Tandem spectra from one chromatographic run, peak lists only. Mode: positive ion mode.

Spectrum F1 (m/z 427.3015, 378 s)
309.2781 : 100 / 427.3024 : 94 / 310.2836 : 14

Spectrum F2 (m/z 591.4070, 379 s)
591.4075 : 100 / 589.3718 : 14 / 125.0003 : 8 / 169.0273 : 4 / 133.0838 : 2 / 407.1661 : 2 / 214.0606 : 2 / 257.0799 : 2 / 589.4512 : 2 / 529.3767 : 1 / 571.4271 : 1 / 270.3242 : 1 / 487.3614 : 1 / 550.4432 : 1 / 589.8075 : 1 / 301.1027 : 1 / 370.2250 : 1 / 116.9992 : 1

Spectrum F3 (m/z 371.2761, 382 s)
371.2770 : 100 / 283.2595 : 10 / 98.1049 : 3 / 329.1927 : 3 / 281.1183 : 2 / 282.0758 : 2 / 369.3838 : 2 / 136.9251 : 2 / 286.0363 : 2 / 95.0847 : 2 / 328.1881 : 2 / 285.1594 : 2 / 228.0894 : 2 / 347.2091 : 2 / 369.3119 : 2 / 133.0837 : 2 / 155.1833 : 2 / 207.0822 : 2

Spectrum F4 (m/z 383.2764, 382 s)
383.2761 : 100 / 113.1287 : 3 / 239.1139 : 3 / 151.0558 : 3 / 89.0626 : 2 / 199.1267 : 2 / 240.8787 : 2 / 341.2054 : 2 / 124.9997 : 2 / 354.1908 : 2 / 359.0639 : 2 / 137.0926 : 2 / 265.1422 : 2 / 368.2613 : 2 / 209.1500 : 2 / 195.0769 : 2 / 243.1457 : 2 / 292.1409 : 2

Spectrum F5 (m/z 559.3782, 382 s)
559.3801 : 100 / 556.3452 : 4 / 133.0860 : 3 / 539.4100 : 3 / 213.0560 : 2 / 557.4518 : 2 / 265.1411 : 2 / 548.3208 : 2 / 125.0005 : 1 / 394.2227 : 1 / 556.4466 : 1 / 557.8602 : 1 / 557.3481 : 1 / 363.1476 : 1 / 113.1358 : 1 / 548.8283 : 1 / 550.3206 : 1 / 107.0303 : 1

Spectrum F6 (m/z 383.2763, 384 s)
383.2773 : 100 / 177.1174 : 2 / 321.1249 : 2 / 327.7568 : 2 / 364.3107 : 2 / 365.2877 : 2 / 117.0723 : 2 / 243.1519 : 2 / 380.7648 : 2 / 205.0104 : 2 / 144.0836 : 2 / 192.0097 : 2 / 217.0962 : 2 / 205.1983 : 2 / 355.2092 : 2 / 96.0911 : 2 / 109.1035 : 1 / 237.0678 : 1

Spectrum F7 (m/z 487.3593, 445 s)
487.3600 : 100 / 485.3440 : 11 / 254.1003 : 5 / 480.2924 : 3 / 485.8124 : 3 / 484.4186 : 3 / 237.1137 : 2 / 339.2180 : 2 / 125.0842 : 2 / 377.2157 : 2 / 102.0666 : 2 / 80.9522 : 2 / 175.1097 : 2 / 212.1248 : 2 / 453.2823 : 2 / 455.3729 : 2 / 187.1156 : 2 / 425.3136 : 2

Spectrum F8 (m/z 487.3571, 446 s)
487.3595 : 100 / 485.3436 : 13 / 172.1004 : 5 / 137.1392 : 3 / 133.0837 : 3 / 235.1341 : 3 / 197.0952 : 3 / 254.0992 : 3 / 478.8165 : 3 / 221.1367 : 3 / 324.2319 : 3 / 250.1864 : 3 / 253.2080 : 3 / 281.1650 : 3 / 333.7078 : 3 / 340.2696 : 3 / 425.2439 : 3 / 186.1135 : 3

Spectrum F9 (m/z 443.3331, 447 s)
443.3338 : 100 / 441.3161 : 11 / 141.1705 : 4 / 424.7521 : 4 / 125.0953 : 3 / 245.0746 : 3 / 381.3120 : 3 / 287.2143 : 3 / 441.1002 : 3 / 203.1842 : 3 / 231.2107 : 3 / 190.1629 : 3 / 292.2258 : 3 / 321.2318 : 3 / 351.2056 : 3 / 315.1888 : 3 / 427.3704 : 3 / 440.3394 : 3

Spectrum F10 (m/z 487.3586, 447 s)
487.3599 : 100 / 485.3436 : 16 / 254.0996 : 6 / 172.0924 : 4 / 447.2624 : 4 / 217.1695 : 4 / 166.0870 : 4 / 309.1648 : 3 / 264.8541 : 3 / 485.5016 : 3 / 424.2361 : 3 / 169.0258 : 3 / 484.3591 : 3 / 381.3081 : 3 / 429.3329 : 3 / 319.1133 : 2 / 144.9823 : 2 / 424.3302 : 2

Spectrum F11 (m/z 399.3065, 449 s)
399.3075 : 100 / 382.4078 : 7 / 219.1163 : 3 / 173.1317 : 3 / 352.3891 : 3 / 359.1017 : 3 / 144.0765 : 3 / 240.1141 : 3 / 364.4068 : 3 / 161.0983 : 3 / 275.1637 : 3 / 383.3715 : 3 / 172.0996 : 3 / 365.4208 : 3 / 237.2577 : 3 / 137.1322 : 2 / 322.0912 : 2 / 206.1449 : 2

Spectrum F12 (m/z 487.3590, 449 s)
487.3602 : 100 / 485.3459 : 27 / 252.9234 : 6 / 87.0442 : 5 / 416.9746 : 5 / 451.9078 : 4 / 102.0706 : 4 / 186.1163 : 4 / 482.2858 : 4 / 172.0966 : 4 / 306.7506 : 4 / 484.3356 : 4 / 468.2910 : 4 / 241.2059 : 4 / 361.1654 : 4 / 124.0791 : 4 / 319.1579 : 4 / 449.2959 : 4

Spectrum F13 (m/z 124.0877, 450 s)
124.0878 : 100 / 91.0265 : 6

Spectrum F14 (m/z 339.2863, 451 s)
339.2836 : 100 / 113.1393 : 16 / 248.0527 : 12 / 177.1704 : 12 / 286.7126 : 12 / 276.7257 : 11 / 151.0823 : 11 / 181.1218 : 11 / 328.7762 : 11 / 337.2072 : 10 / 114.0653 : 10 / 321.3103 : 10 / 142.1216 : 10 / 322.3067 : 10 / 306.2459 : 9 / 249.1875 : 9 / 282.1827 : 9 / 225.1519 : 9

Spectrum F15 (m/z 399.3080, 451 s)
399.3067 : 100 / 382.4052 : 8 / 383.4053 : 8 / 254.1010 : 7 / 381.3214 : 7 / 364.3840 : 6 / 397.2919 : 6 / 397.3173 : 5 / 145.0997 : 5 / 189.1335 : 5 / 367.3882 : 5 / 311.2973 : 5 / 381.2733 : 5 / 97.0993 : 5 / 109.0678 : 5 / 113.0949 : 5 / 101.0928 : 5 / 333.3194 : 5

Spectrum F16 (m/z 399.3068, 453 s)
399.3089 : 100 / 382.4010 : 14 / 178.1748 : 6 / 185.1385 : 5 / 363.2919 : 5 / 364.3993 : 5 / 106.0556 : 5 / 369.1929 : 5 / 245.1961 : 5 / 224.1805 : 5 / 313.0924 : 5 / 397.2848 : 5 / 339.2767 : 5 / 190.1109 : 4 / 175.0151 : 4 / 380.3151 : 4 / 254.1074 : 4 / 168.0452 : 4

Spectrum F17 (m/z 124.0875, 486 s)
124.0878 : 100 / 95.0512 : 9

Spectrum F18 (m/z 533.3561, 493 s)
421.2315 : 100 / 533.3554 : 67 / 341.2664 : 41 / 531.3850 : 36 / 422.2352 : 25 / 311.2975 : 16 / 342.2691 : 13 / 467.2759 : 11 / 523.8415 : 9 / 478.2625 : 8 / 464.1783 : 7 / 381.2264 : 6 / 479.7696 : 6 / 528.4041 : 6 / 214.1652 : 6 / 478.7699 : 6 / 238.1679 : 6 / 307.1858 : 6

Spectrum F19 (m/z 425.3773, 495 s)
425.3745 : 100 / 203.1778 : 38 / 161.1319 : 33 / 408.3672 : 31 / 312.1986 : 31 / 175.1526 : 29 / 189.1640 : 28 / 407.3666 : 28 / 123.1198 : 25 / 187.1465 : 25 / 284.2444 : 25 / 231.2090 : 24 / 363.3259 : 22 / 326.2864 : 21 / 203.1162 : 20 / 205.1954 : 20 / 423.4504 : 20 / 311.2010 : 20

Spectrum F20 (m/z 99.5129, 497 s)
98.9871 : 100 / 99.0563 : 45 / 100.0103 : 42 / 99.0761 : 22 / 99.1137 : 11

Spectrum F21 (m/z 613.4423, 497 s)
613.4428 : 100 / 501.3188 : 69 / 319.1151 : 40 / 399.3080 : 25 / 169.0270 : 20 / 133.0849 : 20 / 124.9993 : 19 / 502.3199 : 16 / 599.4256 : 11 / 127.1494 : 9 / 400.3165 : 8 / 257.0744 : 8 / 301.1068 : 8 / 213.0484 : 8 / 487.2900 : 8 / 503.3231 : 8 / 611.5587 : 7 / 177.1104 : 7

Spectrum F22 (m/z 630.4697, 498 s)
613.4421 : 100 / 319.1151 : 40 / 614.4442 : 38 / 501.3189 : 34 / 502.3152 : 19 / 628.3960 : 16 / 177.1142 : 16 / 443.3306 : 12 / 133.0875 : 12 / 169.0251 : 12 / 257.0796 : 9 / 323.0894 : 8 / 615.4532 : 8 / 628.9019 : 8 / 124.9991 : 7 / 213.0542 : 7 / 611.4197 : 7 / 441.3142 : 6

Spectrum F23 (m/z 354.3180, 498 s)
331.3058 : 100 / 332.3041 : 81 / 354.3159 : 58 / 172.0947 : 41 / 129.0733 : 38 / 127.0978 : 35 / 95.0183 : 32 / 125.1359 : 31 / 143.0890 : 30 / 75.0282 : 29 / 113.0399 : 28 / 348.1295 : 28 / 101.0588 : 26 / 157.1036 : 25 / 197.1706 : 25 / 147.0796 : 24 / 257.9723 : 24 / 349.3100 : 23

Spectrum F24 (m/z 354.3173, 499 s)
331.3018 : 100 / 332.3054 : 36 / 354.3203 : 32 / 295.2779 : 23 / 113.0788 : 22 / 199.1885 : 18 / 307.3079 : 18 / 117.0766 : 17 / 144.1027 : 16 / 320.2029 : 16 / 227.0411 : 15 / 130.0758 : 15 / 135.1235 : 15 / 212.1943 : 12 / 238.9940 : 12 / 107.0611 : 12 / 352.3188 : 12 / 311.3183 : 11

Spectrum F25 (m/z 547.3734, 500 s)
547.3714 : 100 / 435.2482 : 82 / 355.2804 : 18 / 544.4271 : 18 / 356.2854 : 15 / 545.3620 : 14 / 436.2553 : 13 / 545.3200 : 11 / 544.3827 : 8 / 175.1465 : 8 / 435.1898 : 7 / 357.2993 : 7 / 443.3398 : 7 / 493.2756 : 7 / 214.9398 : 7 / 124.0923 : 7 / 217.0962 : 6 / 545.3946 : 6

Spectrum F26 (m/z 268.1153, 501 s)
186.1139 : 100 / 268.1118 : 61 / 172.0963 : 59 / 95.0823 : 47 / 83.0893 : 30 / 203.1388 : 27 / 238.1588 : 26 / 194.1395 : 26 / 87.0423 : 25 / 159.9823 : 25 / 209.1098 : 25 / 132.9851 : 25 / 213.1267 : 25 / 182.1614 : 24 / 226.0865 : 23 / 125.0575 : 21 / 205.1556 : 21 / 187.1075 : 18

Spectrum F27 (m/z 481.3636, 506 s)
187.0363 : 100 / 369.2401 : 81 / 481.3638 : 69 / 479.3513 : 60 / 370.2488 : 30 / 465.3830 : 29 / 127.1472 : 24 / 98.9857 : 21 / 109.9562 : 21 / 479.2886 : 20 / 225.1161 : 16 / 251.1268 : 16 / 342.2309 : 15 / 89.0654 : 14 / 224.1596 : 14 / 217.0963 : 12 / 195.1186 : 11 / 388.4299 : 11

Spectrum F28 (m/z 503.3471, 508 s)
503.3466 : 100 / 391.2229 : 57 / 392.2259 : 17 / 311.2574 : 14 / 463.3532 : 6 / 500.4064 : 6 / 312.2596 : 4 / 389.2058 : 4 / 461.3398 : 4 / 120.9666 : 3 / 191.0039 : 3 / 129.0732 : 3 / 177.1729 : 3 / 464.3468 : 2 / 501.2526 : 2 / 362.3562 : 2 / 501.3515 : 2 / 393.2309 : 2

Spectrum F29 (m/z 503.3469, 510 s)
503.3471 : 100 / 391.2213 : 87 / 311.2550 : 16 / 392.2273 : 14 / 393.2248 : 7 / 501.2558 : 4 / 312.2542 : 4 / 463.3612 : 3 / 459.3115 : 3

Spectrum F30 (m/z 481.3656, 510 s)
369.2379 : 100 / 187.0364 : 56 / 98.9834 : 46 / 481.3652 : 31 / 479.3486 : 11 / 370.2429 : 11 / 465.3759 : 11 / 89.0614 : 11 / 371.2499 : 9 / 100.9930 : 7 / 369.1749 : 7 / 442.1165 : 6 / 143.0137 : 6 / 237.0067 : 6 / 125.1377 : 6 / 188.0405 : 6 / 312.2874 : 5 / 293.1001 : 5

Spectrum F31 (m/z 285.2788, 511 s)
285.2760 : 100 / 117.0896 : 26 / 103.0916 : 16 / 243.8809 : 16 / 283.2292 : 16 / 99.0564 : 15 / 103.0757 : 13 / 192.1834 : 13 / 96.0892 : 13 / 237.2077 : 12 / 201.1660 : 12 / 199.1746 : 12 / 242.1250 : 12 / 269.1848 : 12 / 101.0589 : 11 / 201.1914 : 11 / 83.0510 : 11 / 215.1904 : 11

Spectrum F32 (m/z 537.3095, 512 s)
537.3083 : 100 / 272.2539 : 8 / 535.3279 : 8 / 497.3688 : 7 / 481.3102 : 6 / 124.0791 : 6 / 133.0953 : 6 / 127.1495 : 6 / 186.1164 : 6 / 254.2438 : 5 / 284.0943 : 5 / 291.1633 : 5 / 348.1668 : 5 / 474.2970 : 5 / 524.4317 : 5 / 533.8018 : 5 / 534.3683 : 5 / 535.4082 : 5

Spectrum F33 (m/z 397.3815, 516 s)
397.3802 : 100 / 161.1301 : 44 / 135.1141 : 41 / 149.1302 : 39 / 184.8841 : 37 / 147.1210 : 34 / 257.2325 : 33 / 203.1854 : 33 / 299.2754 : 31 / 287.2781 : 30 / 119.0864 : 29 / 254.1007 : 29 / 285.8243 : 28 / 261.2555 : 28 / 243.2323 : 27 / 181.1270 : 25 / 189.1642 : 25 / 176.9639 : 24

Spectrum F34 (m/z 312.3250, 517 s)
312.3256 : 100 / 102.0886 : 3 / 214.1098 : 2 / 236.9360 : 2 / 242.2566 : 2 / 130.1242 : 2 / 153.1271 : 2 / 288.9823 : 2 / 253.1382 : 2 / 272.1082 : 2 / 296.2359 : 2 / 123.0844 : 2 / 227.2147 : 2 / 249.1277 : 2 / 215.1379 : 2 / 208.9745 : 2 / 242.9626 : 2 / 113.1371 : 2

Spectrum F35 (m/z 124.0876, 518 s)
124.0873 : 100 / 83.0657 : 3

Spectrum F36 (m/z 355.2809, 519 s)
355.2839 : 100 / 312.3265 : 40 / 313.3293 : 13 / 97.1051 : 9 / 288.0842 : 9 / 312.2239 : 7 / 334.0384 : 7 / 95.0823 : 6 / 233.0778 : 6 / 299.1552 : 6 / 125.0664 : 6 / 273.1457 : 6 / 211.2050 : 5 / 97.1247 : 5 / 353.3451 : 5 / 265.7381 : 5 / 239.2338 : 5 / 328.1564 : 5

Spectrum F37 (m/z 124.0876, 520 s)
124.0876 : 100 / 83.0585 : 2

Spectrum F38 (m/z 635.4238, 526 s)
635.4232 : 100 / 443.3336 : 38 / 323.0866 : 22 / 523.3000 : 21 / 633.4459 : 13 / 381.2960 : 12 / 444.3365 : 9 / 524.2983 : 9 / 269.2270 : 5 / 425.3260 : 5 / 199.1043 : 5 / 248.8738 : 5 / 255.0716 : 5 / 633.5215 : 5 / 507.2780 : 4 / 209.0812 : 4 / 619.5134 : 4 / 155.1016 : 4

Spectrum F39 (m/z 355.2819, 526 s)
355.2823 : 100 / 303.3028 : 12 / 338.3301 : 10 / 339.3510 : 9 / 168.1482 : 8 / 121.1053 : 8 / 334.9620 : 8 / 193.0911 : 7 / 272.8830 : 7 / 217.2281 : 7 / 263.1454 : 7 / 353.3650 : 6 / 137.1369 : 6 / 123.1198 : 6 / 268.1972 : 6 / 353.2569 : 6 / 110.1001 : 6 / 101.0429 : 5

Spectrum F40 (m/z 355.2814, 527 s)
355.2811 : 100 / 338.3430 : 19 / 222.1342 : 7 / 172.1000 : 7 / 127.0642 : 6 / 126.0779 : 6 / 151.1128 : 6 / 195.0991 : 5 / 262.0757 : 5 / 248.1122 : 5 / 287.1166 : 5 / 321.3210 : 5 / 353.2000 : 5 / 339.3460 : 5 / 117.0723 : 5 / 353.2573 : 5 / 213.1221 : 5 / 139.1510 : 5

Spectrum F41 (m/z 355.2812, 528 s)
355.2819 : 100 / 338.3488 : 20 / 283.1853 : 12 / 223.0595 : 9 / 332.3327 : 8 / 114.0928 : 8 / 302.2855 : 8 / 238.2476 : 8 / 95.0881 : 7 / 255.1159 : 7 / 274.9261 : 7 / 115.0717 : 7 / 125.1331 : 7 / 96.9219 : 7 / 157.1459 : 7 / 353.2271 : 6 / 192.0123 : 6 / 312.3277 : 6

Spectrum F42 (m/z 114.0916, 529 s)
114.0928 : 100 / 96.0774 : 11

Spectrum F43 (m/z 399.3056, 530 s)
399.3051 : 100 / 338.3405 : 22 / 379.3112 : 14 / 256.1044 : 12 / 397.3887 : 12 / 161.1284 : 12 / 345.1385 : 12 / 154.0573 : 12 / 175.1464 : 12 / 307.6668 : 11 / 189.0076 : 11 / 212.2116 : 11 / 213.1597 : 11 / 289.1480 : 10 / 268.1221 : 10 / 382.2596 : 10 / 254.0881 : 10 / 336.1636 : 10

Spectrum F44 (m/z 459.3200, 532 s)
459.3224 : 100 / 457.3535 : 54 / 347.1915 : 39 / 441.3661 : 38 / 457.3243 : 29 / 292.1272 : 25 / 249.1811 : 23 / 172.0921 : 23 / 321.2281 : 23 / 348.2002 : 22 / 193.1545 : 21 / 419.3362 : 20 / 127.1471 : 18 / 415.2912 : 18 / 120.9630 : 18 / 439.2719 : 18 / 113.1308 : 17 / 385.3482 : 17

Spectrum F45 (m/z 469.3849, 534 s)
469.3852 : 100 / 172.0970 : 10 / 138.0697 : 7 / 241.1472 : 7 / 243.2914 : 7 / 221.1190 : 6 / 428.2749 : 6 / 433.4290 : 6 / 250.2494 : 6 / 429.3146 : 6 / 427.0908 : 5 / 196.0416 : 5 / 228.1238 : 5 / 466.5459 : 5 / 99.0801 : 5 / 255.1129 : 5 / 396.3018 : 5 / 130.0668 : 5

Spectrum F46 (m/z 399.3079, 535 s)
399.3051 : 100 / 254.1001 : 20 / 338.3339 : 12 / 315.1853 : 9 / 322.2660 : 9 / 286.1607 : 9 / 217.1959 : 8 / 201.0221 : 8 / 220.0413 : 8 / 237.9932 : 8 / 161.0932 : 8 / 210.0337 : 8 / 309.6859 : 8 / 311.2307 : 8 / 356.4093 : 7 / 378.2668 : 7 / 397.1790 : 7 / 135.1178 : 7

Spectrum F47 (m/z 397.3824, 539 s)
397.3845 : 100 / 135.1189 : 37 / 133.1065 : 31 / 189.1651 : 26 / 175.1480 : 23 / 395.1506 : 21 / 216.1802 : 19 / 273.2605 : 19 / 161.1337 : 19 / 97.1051 : 19 / 163.1597 : 19 / 111.1152 : 18 / 303.2644 : 18 / 331.1803 : 18 / 95.0852 : 17 / 257.2255 : 17 / 303.2921 : 16 / 161.1006 : 16

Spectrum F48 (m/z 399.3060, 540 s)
399.3088 : 100 / 254.1006 : 20 / 397.3813 : 17 / 175.1505 : 11 / 123.1175 : 10 / 135.1183 : 10 / 352.6756 : 9 / 147.1173 : 9 / 229.1999 : 8 / 242.0617 : 7 / 289.1581 : 7 / 247.0985 : 7 / 271.1483 : 7 / 100.1216 : 7 / 133.0882 : 7 / 187.1505 : 7 / 184.1010 : 6 / 191.1428 : 6

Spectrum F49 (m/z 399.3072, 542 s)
399.3089 : 100 / 397.3813 : 25 / 397.3268 : 18 / 254.0991 : 16 / 299.2651 : 11 / 341.3289 : 11 / 175.1451 : 10 / 133.1026 : 10 / 336.3568 : 10 / 127.0933 : 10 / 341.2200 : 10 / 217.1928 : 9 / 197.2235 : 9 / 190.9065 : 9 / 199.1463 : 9 / 380.3186 : 9 / 122.1027 : 9 / 137.1344 : 9

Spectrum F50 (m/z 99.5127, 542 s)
88.0057 : 100

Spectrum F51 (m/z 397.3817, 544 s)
397.3802 : 100 / 161.1328 : 56 / 135.1157 : 36 / 105.0690 : 32 / 257.2194 : 29 / 201.1722 : 27 / 95.0852 : 26 / 147.1162 : 26 / 83.0513 : 26 / 152.0835 : 24 / 382.0850 : 22 / 378.3596 : 22 / 136.1167 : 22 / 139.1815 : 21 / 333.3086 : 21 / 149.1338 : 21 / 111.1163 : 21 / 355.1793 : 21

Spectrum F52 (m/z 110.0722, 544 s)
110.0731 : 100 / 100.1277 : 7 / 88.1102 : 3

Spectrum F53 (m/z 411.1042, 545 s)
411.1039 : 100 / 381.0576 : 38 / 275.1670 : 31 / 284.1398 : 27 / 395.3210 : 26 / 216.9323 : 24 / 268.1165 : 23 / 409.2648 : 23 / 167.0801 : 22 / 396.0921 : 22 / 409.3382 : 22 / 371.2049 : 21 / 397.0780 : 21 / 367.3615 : 21 / 166.1716 : 20 / 293.1340 : 20 / 257.0950 : 19 / 101.0708 : 19

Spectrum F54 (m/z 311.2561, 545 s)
311.2571 : 100 / 267.1498 : 23 / 107.9682 : 23 / 184.0445 : 20 / 107.0900 : 20 / 279.1253 : 19 / 167.0570 : 17 / 109.0762 : 17 / 250.1551 : 17 / 192.1861 : 16 / 230.1371 : 14 / 233.1460 : 14 / 172.0974 : 14 / 270.1607 : 14 / 183.0641 : 13 / 207.0937 : 13 / 255.0812 : 13 / 198.1097 : 12

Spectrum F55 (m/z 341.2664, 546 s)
341.2642 : 100 / 297.2910 : 14 / 117.0185 : 12 / 256.1649 : 12 / 286.1337 : 12 / 283.1586 : 11 / 273.0668 : 11 / 339.2470 : 11 / 113.1054 : 11 / 257.1172 : 11 / 205.0303 : 10 / 339.3376 : 10 / 217.0113 : 10 / 240.0986 : 10 / 322.3138 : 10 / 101.0728 : 10 / 284.8170 : 9 / 311.1376 : 9

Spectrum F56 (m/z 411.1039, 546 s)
411.1013 : 100 / 348.3297 : 57 / 273.1227 : 42 / 149.1337 : 41 / 366.2838 : 36 / 219.1780 : 36 / 313.1766 : 34 / 338.3360 : 33 / 253.1257 : 33 / 181.0950 : 32 / 368.2002 : 32 / 377.3315 : 32 / 107.9681 : 31 / 282.1091 : 31 / 94.0730 : 29 / 191.1841 : 29 / 223.0833 : 29 / 274.0730 : 28

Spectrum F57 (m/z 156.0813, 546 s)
156.0804 : 100 / 115.9622 : 27

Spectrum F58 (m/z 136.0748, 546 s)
136.0763 : 100 / 96.0735 : 39 / 133.0974 : 24 / 109.0740 : 18 / 121.0790 : 4

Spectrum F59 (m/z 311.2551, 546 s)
311.2561 : 100 / 189.1034 : 21 / 221.0776 : 20 / 279.1584 : 17 / 199.0313 : 15 / 265.2522 : 15 / 265.1194 : 14 / 131.0890 : 14 / 82.9462 : 13 / 256.1522 : 12 / 179.9357 : 11 / 107.9660 : 11 / 253.1384 : 11 / 293.2088 : 11 / 309.2276 : 11 / 125.0775 : 11 / 237.0188 : 10 / 252.1209 : 10

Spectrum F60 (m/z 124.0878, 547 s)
124.0879 : 100 / 83.0596 : 1 / 105.9552 : 1 / 115.9625 : 1

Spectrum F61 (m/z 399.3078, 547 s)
399.3065 : 100 / 397.3830 : 12 / 184.8841 : 10 / 85.1030 : 10 / 161.1435 : 8 / 172.0927 : 7 / 167.0774 : 6 / 254.1019 : 6 / 125.1331 : 6 / 215.1832 : 6 / 136.1166 : 5 / 245.2114 : 5 / 351.2335 : 5 / 119.0856 : 5 / 149.1300 : 5 / 175.1456 : 5 / 327.0875 : 5 / 123.1197 : 5

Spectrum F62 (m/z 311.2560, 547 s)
311.2537 : 100 / 167.0131 : 21 / 265.2553 : 20 / 175.1464 : 17 / 251.1022 : 17 / 87.0460 : 16 / 269.1670 : 16 / 271.0500 : 16 / 202.8951 : 16 / 271.1646 : 16 / 231.9803 : 15 / 252.1208 : 15 / 279.1981 : 15 / 158.9604 : 15 / 239.1476 : 14 / 286.9918 : 14 / 89.0607 : 14 / 309.1611 : 13

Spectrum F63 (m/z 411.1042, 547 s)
411.1095 : 100 / 381.0573 : 64 / 127.0380 : 49 / 203.0735 : 47 / 373.2912 : 42 / 142.1263 : 37 / 167.0979 : 37 / 409.3328 : 37 / 395.3654 : 36 / 179.1312 : 35 / 137.0972 : 34 / 139.0431 : 34 / 251.1810 : 34 / 395.3364 : 34 / 299.3477 : 34 / 343.2206 : 33 / 273.0536 : 32 / 197.1342 : 32

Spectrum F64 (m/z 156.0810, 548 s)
156.0812 : 100 / 115.9649 : 21 / 114.0758 : 15 / 128.1286 : 12 / 127.0753 : 10 / 83.0512 : 9 / 98.0595 : 7

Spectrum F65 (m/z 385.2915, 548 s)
385.2897 : 100 / 383.1908 : 22 / 383.3034 : 20 / 366.2114 : 18 / 277.2847 : 17 / 190.1710 : 14 / 339.3459 : 14 / 153.1025 : 13 / 338.3414 : 13 / 163.1129 : 12 / 254.0944 : 12 / 356.1989 : 12 / 82.9462 : 12 / 190.1079 : 11 / 368.2038 : 10 / 148.9856 : 10 / 294.1762 : 10 / 383.4577 : 10

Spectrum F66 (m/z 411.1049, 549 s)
411.1061 : 100 / 268.1112 : 24 / 95.0850 : 22 / 395.3656 : 20 / 163.0876 : 20 / 137.0367 : 19 / 391.3896 : 18 / 143.0902 : 16 / 172.0958 : 16 / 409.1479 : 16 / 80.9504 : 15 / 93.0692 : 14 / 123.1198 : 14 / 350.2023 : 14 / 355.2803 : 14 / 371.3120 : 14 / 90.9771 : 14 / 261.1399 : 14

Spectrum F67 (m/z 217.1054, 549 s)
201.1207 : 100 / 97.0660 : 77 / 202.1228 : 73 / 146.0759 : 70 / 161.1133 : 70 / 186.1243 : 68 / 172.0921 : 65 / 175.1017 : 62 / 86.0712 : 58 / 158.0850 : 58 / 162.0990 : 57 / 86.0583 : 54 / 200.1126 : 48 / 175.1228 : 41

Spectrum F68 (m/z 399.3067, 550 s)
399.3081 : 100 / 397.3842 : 13 / 172.0987 : 11 / 95.0901 : 8 / 161.1324 : 7 / 83.0875 : 7 / 177.1677 : 6 / 122.1028 : 6 / 333.2141 : 6 / 97.1012 : 6 / 397.2968 : 6 / 123.1220 : 6 / 125.1332 : 6 / 311.1605 : 6 / 119.0336 : 5 / 361.3203 : 5 / 262.2657 : 5 / 277.2849 : 5

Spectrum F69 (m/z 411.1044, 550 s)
411.1023 : 100 / 382.0616 : 38 / 175.0650 : 36 / 273.1918 : 32 / 293.1374 : 31 / 373.2261 : 26 / 217.0728 : 24 / 271.2270 : 23 / 313.2979 : 23 / 154.1005 : 23 / 381.0572 : 23 / 395.3565 : 23 / 409.4002 : 23 / 156.9840 : 22 / 267.1400 : 21 / 313.0149 : 21 / 362.3527 : 21 / 242.0897 : 21

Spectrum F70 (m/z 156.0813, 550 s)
156.0817 : 100 / 114.0716 : 16 / 97.0758 : 13 / 100.0859 : 12 / 80.0532 : 10 / 112.0739 : 10 / 139.0971 : 5

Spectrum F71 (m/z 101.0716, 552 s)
101.0697 : 100 / 89.0026 : 40

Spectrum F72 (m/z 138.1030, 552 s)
138.1044 : 100 / 116.9733 : 17 / 110.0709 : 15 / 97.0728 : 15 / 113.1012 : 14 / 111.0953 : 14 / 98.0950 : 12 / 119.9572 : 7 / 80.9486 : 6

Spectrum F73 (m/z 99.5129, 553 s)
99.5108 : 100 / 99.0534 : 30

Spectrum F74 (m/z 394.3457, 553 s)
394.3453 : 100 / 392.2220 : 10 / 211.1068 : 10 / 242.8574 : 10 / 268.1580 : 9 / 185.2168 : 9 / 177.1597 : 9 / 87.0479 : 9 / 374.2099 : 9 / 322.2510 : 8 / 377.2157 : 8 / 226.9535 : 8 / 183.2093 : 8 / 275.0020 : 8 / 273.1227 : 8 / 153.0214 : 8 / 170.9985 : 8 / 337.2946 : 8

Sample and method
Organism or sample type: Homo sapiens
Acquired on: maXis
Preparation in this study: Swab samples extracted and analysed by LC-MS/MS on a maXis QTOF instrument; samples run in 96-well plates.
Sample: material: skin of right hand
Study: Amazon skin and environmental samples
Repository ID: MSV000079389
